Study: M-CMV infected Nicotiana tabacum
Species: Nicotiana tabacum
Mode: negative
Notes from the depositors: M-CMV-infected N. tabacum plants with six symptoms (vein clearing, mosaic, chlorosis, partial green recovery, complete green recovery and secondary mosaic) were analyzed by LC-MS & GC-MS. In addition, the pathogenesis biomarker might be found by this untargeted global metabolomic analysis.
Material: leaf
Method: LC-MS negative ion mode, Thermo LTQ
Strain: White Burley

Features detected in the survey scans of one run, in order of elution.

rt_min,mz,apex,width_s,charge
5.65,263.3,5.4e3,2,-
5.65,420.5,4.0e3,4,-
5.65,382.7,3.7e3,4,-
5.65,682.7,3.4e3,4,-
5.65,675.6,3.2e3,9,-
5.65,890.4,3.2e3,15,-
5.65,738.7,3.0e3,3,-
5.65,688.7,2.9e3,8,-
5.65,955.6,2.9e3,6,1
5.65,739.6,2.8e3,11,-
5.65,825.6,2.5e3,3,-
5.65,379.6,2.3e3,3,-
5.65,335.4,2.3e3,3,-
5.65,366.6,2.2e3,3,-
5.65,797.0,2.1e3,4,-
5.65,934.9,1.8e3,4,-
5.66,877.7,5.9e3,3,-
5.66,695.5,4.2e3,6,-
5.66,682.3,3.6e3,4,-
5.66,328.5,3.4e3,5,-
5.66,824.5,2.9e3,10,-
5.66,815.0,2.7e3,3,-
5.66,984.4,2.5e3,13,-
5.66,631.2,2.4e3,3,-
5.66,642.8,2.1e3,3,-
5.66,905.9,1.9e3,3,-
5.66,801.1,1.9e3,3,-
5.66,505.4,3.6e3,9,-
5.66,870.7,3.5e3,10,-
5.66,551.6,2.8e3,5,-
5.67,922.6,4.8e3,3,-
5.67,749.5,4.6e3,3,-
5.67,972.9,4.1e3,5,-
5.67,655.7,3.7e3,4,-
5.67,291.3,3.6e3,3,-
5.67,971.8,2.6e3,7,-
5.67,702.7,2.4e3,8,-
5.67,466.4,2.2e3,3,-
5.67,643.7,2.1e3,3,-
5.67,909.5,1.3e3,4,-
5.68,367.5,7.3e3,4,-
5.68,399.1,6.9e3,7,-
5.68,379.8,5.4e3,2,-
5.68,654.6,4.2e3,4,-
5.68,954.9,3.7e3,7,-
5.68,792.7,3.7e3,20,-
5.68,465.5,3.2e3,9,-
5.68,410.6,2.6e3,3,-
5.68,693.2,2.6e3,4,-
5.68,657.9,2.5e3,5,-
5.68,547.6,2.2e3,19,-
5.68,307.4,7.4e3,2,-
5.68,511.7,6.1e3,4,-
5.68,715.6,3.2e3,9,-
5.68,383.5,2.4e3,3,-
5.68,694.4,2.3e3,2,-
5.69,529.5,7.4e3,2,-
5.69,356.5,5.4e3,3,-
5.69,859.7,5.3e3,6,-
5.69,507.7,4.7e3,6,-
5.69,978.2,3.8e3,3,1
5.69,394.0,3.6e3,9,-
5.69,985.5,3.2e3,5,-
5.69,779.7,3.0e3,7,-
5.69,683.5,2.7e3,4,-
5.69,483.5,2.7e3,6,-
5.69,391.6,2.3e3,7,-
5.69,699.6,2.3e3,2,-
5.69,944.6,2.2e3,12,-
5.69,802.8,2.2e3,2,-
5.69,966.8,1.9e3,4,-
5.69,118.1,1.8e3,11,-
5.69,169.1,1.7e3,7,-
5.69,139.0,1.6e3,10,-
5.69,209.2,1.5e3,3,-
5.70,752.2,3.3e3,3,-
5.70,803.8,2.8e3,2,-
5.70,891.8,2.3e3,4,1
5.70,292.6,2.1e3,3,-
5.70,370.8,1.9e3,3,-
5.70,128.0,1.7e3,4,-
5.70,170.2,1.5e3,7,-
5.70,969.9,1.1e3,4,-
5.70,821.3,7.0e3,4,-
5.70,553.4,6.2e3,3,1
5.70,368.6,3.0e3,6,-
5.70,897.6,2.3e3,3,1
5.70,312.5,2.1e3,4,-
5.70,981.8,1.8e3,3,-
5.70,480.8,1.8e3,3,-
5.70,439.6,1.6e3,3,-
5.71,668.6,7.2e3,6,-
5.71,863.1,6.4e3,3,-
5.71,817.0,5.0e3,3,-
5.71,535.0,3.8e3,3,-
5.71,674.8,3.8e3,8,-
5.71,747.0,3.8e3,5,-
5.71,691.3,3.6e3,6,-
5.71,328.7,3.2e3,4,-
5.71,983.5,3.0e3,3,-
5.71,967.5,2.6e3,2,-
5.71,215.2,2.5e3,4,-
5.71,806.7,2.4e3,4,-
5.71,869.6,2.3e3,5,-
5.71,557.6,2.2e3,4,-
5.71,371.4,2.2e3,5,-
5.71,198.3,1.9e3,9,-
5.71,496.5,1.8e3,4,-
5.72,613.6,5.6e3,3,-
5.72,889.5,5.0e3,10,-
5.72,837.5,4.4e3,6,1
5.72,671.1,3.1e3,7,-
5.72,795.8,2.1e3,6,-
5.72,431.6,2.0e3,3,-
5.72,188.2,1.9e3,9,-
5.73,751.2,5.8e3,4,-
5.73,845.8,5.0e3,5,-
5.73,707.7,2.9e3,6,1
5.73,783.9,2.5e3,5,-
5.73,989.3,2.0e3,3,-
5.73,265.3,1.7e3,5,-
5.73,609.7,1.7e3,3,-
5.73,335.4,1.6e3,4,-
5.73,825.7,1.6e3,3,-
5.73,709.5,5.2e3,9,-
5.73,689.0,5.0e3,6,-
5.73,846.7,5.0e3,4,-
5.73,721.6,4.3e3,5,-
5.73,555.5,4.0e3,3,1
5.73,152.1,3.8e3,5,-
5.73,429.1,3.4e3,4,-
5.73,408.9,2.9e3,7,-
5.73,742.6,2.5e3,4,-
5.74,392.5,7.0e3,7,-
5.74,690.1,4.6e3,3,-
5.74,926.7,4.5e3,2,-
5.74,876.7,3.8e3,6,-
5.74,835.6,3.7e3,4,-
5.74,682.7,3.6e3,4,-
5.74,675.1,3.6e3,4,-
5.74,823.5,3.5e3,9,-
5.74,789.1,3.4e3,3,-
5.74,463.9,3.2e3,4,-
5.74,592.7,3.1e3,7,-
5.74,695.5,3.1e3,3,-
5.74,657.4,3.0e3,2,-
5.74,415.7,2.7e3,4,-
5.74,408.4,2.3e3,7,-
5.74,467.6,1.7e3,4,-
5.74,370.7,1.6e3,3,-
5.74,963.5,1.4e3,3,-
5.75,994.0,6.4e3,3,-
5.75,398.7,5.0e3,3,-
5.75,464.6,4.7e3,10,-
5.75,264.3,4.1e3,4,-
5.75,308.5,4.0e3,3,-
5.75,383.6,3.6e3,3,-
5.75,478.6,3.2e3,4,-
5.75,696.4,3.0e3,3,-
5.75,746.7,3.0e3,10,-
5.75,509.6,2.2e3,4,-
5.75,811.5,2.0e3,4,-
5.75,294.4,1.9e3,20,-
5.76,762.7,6.7e3,4,-
5.76,415.2,5.0e3,4,-
5.76,233.3,4.5e3,3,-
5.76,686.6,2.5e3,3,-
5.76,226.4,2.3e3,7,-
5.76,385.4,2.3e3,5,-
5.76,493.5,1.9e3,3,-
5.76,893.3,1.5e3,2,-
5.76,527.5,7.4e3,2,-
5.76,627.6,7.0e3,3,-
5.76,723.3,5.3e3,3,-
5.76,437.5,4.2e3,2,-
5.76,579.6,3.8e3,3,-
5.76,614.7,3.6e3,4,-
5.76,377.1,3.0e3,3,-
5.76,838.0,2.8e3,3,-
5.76,795.1,2.6e3,7,-
5.76,699.6,2.4e3,2,-
5.76,692.5,1.5e3,2,-
5.77,416.4,6.2e3,2,-
5.77,836.5,6.1e3,2,-
5.77,651.6,5.7e3,2,-
5.77,876.8,5.5e3,11,-
5.77,845.4,4.2e3,3,-
5.77,443.5,4.0e3,4,-
5.77,880.5,3.8e3,2,-
5.77,916.6,3.1e3,5,1
5.77,672.5,2.8e3,3,-
5.77,435.4,2.6e3,4,-
5.77,807.7,2.5e3,6,-
5.77,193.2,2.0e3,6,-
5.78,877.8,7.4e3,2,-
5.78,650.6,7.3e3,2,-
5.78,725.6,7.2e3,4,1
5.78,591.5,5.9e3,4,-
5.78,966.8,5.5e3,2,1
5.78,964.9,4.1e3,3,-
